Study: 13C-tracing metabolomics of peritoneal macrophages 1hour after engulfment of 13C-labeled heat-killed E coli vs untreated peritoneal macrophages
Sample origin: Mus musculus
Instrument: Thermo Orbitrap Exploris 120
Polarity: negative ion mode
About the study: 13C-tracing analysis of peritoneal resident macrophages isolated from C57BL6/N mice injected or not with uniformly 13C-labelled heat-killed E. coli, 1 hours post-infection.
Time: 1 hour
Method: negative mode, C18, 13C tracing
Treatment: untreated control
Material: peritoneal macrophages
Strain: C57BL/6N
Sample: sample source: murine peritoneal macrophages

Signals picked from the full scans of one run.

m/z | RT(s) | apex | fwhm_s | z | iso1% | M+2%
367.250 | 137 | 1.1e5 | 5 | - | - | -
355.286 | 137 | 4.9e5 | 2 | - | - | -
717.527 | 137 | 3.9e5 | 14 | - | - | -
371.280 | 137 | 3.9e5 | 5 | - | - | -
743.488 | 137 | 3.7e5 | 1 | - | - | -
765.527 | 137 | 2.6e5 | 16 | - | - | -
459.327 | 137 | 2.5e5 | 4 | - | - | -
160.936 | 137 | 1.3e5 | 2 | - | - | -
744.527 | 137 | 5.6e5 | 11 | - | - | -
525.201 | 137 | 5.1e5 | 21 | - | - | -
744.555 | 137 | 4.7e5 | 21 | 1 | 68 | -
469.293 | 137 | 3.9e5 | 6 | - | - | -
755.654 | 137 | 2.3e5 | 6 | - | - | -
129.056 | 138 | 8.4e5 | 26 | - | - | -
700.529 | 138 | 7.9e5 | 17 | - | - | -
528.274 | 138 | 3.1e5 | 2 | - | - | -
413.291 | 138 | 2.4e5 | 3 | - | - | -
353.270 | 138 | 2.3e5 | 6 | - | - | -
441.322 | 138 | 2.0e5 | 2 | - | - | -
392.292 | 138 | 1.4e5 | 1 | - | - | -
727.548 | 138 | 1.4e5 | 4 | - | - | -
110.976 | 138 | 1.2e5 | 2 | - | - | -
233.155 | 138 | 6.9e5 | 1 | - | - | -
728.560 | 138 | 3.0e5 | 17 | - | - | -
752.553 | 138 | 2.3e5 | 14 | - | - | -
143.108 | 138 | 1.6e5 | 2 | - | - | -
249.078 | 138 | 1.5e5 | 8 | - | - | -
311.163 | 138 | 1.3e5 | 3 | - | - | -
627.539 | 138 | 7.6e5 | 2 | 1 | 38 | -
299.259 | 138 | 7.2e5 | 2 | - | - | -
285.244 | 138 | 6.6e5 | 4 | - | - | -
491.360 | 138 | 5.7e5 | 2 | - | - | -
603.449 | 138 | 4.4e5 | 2 | 1 | 41 | -
740.523 | 138 | 4.1e5 | 13 | - | - | -
253.217 | 138 | 2.9e5 | 11 | - | - | -
763.589 | 138 | 2.4e5 | 7 | - | - | -
333.220 | 138 | 2.2e5 | 1 | - | - | -
794.547 | 138 | 2.1e5 | 8 | - | - | -
224.866 | 138 | 1.9e5 | 2 | - | - | -
406.263 | 138 | 1.6e5 | 5 | - | - | -
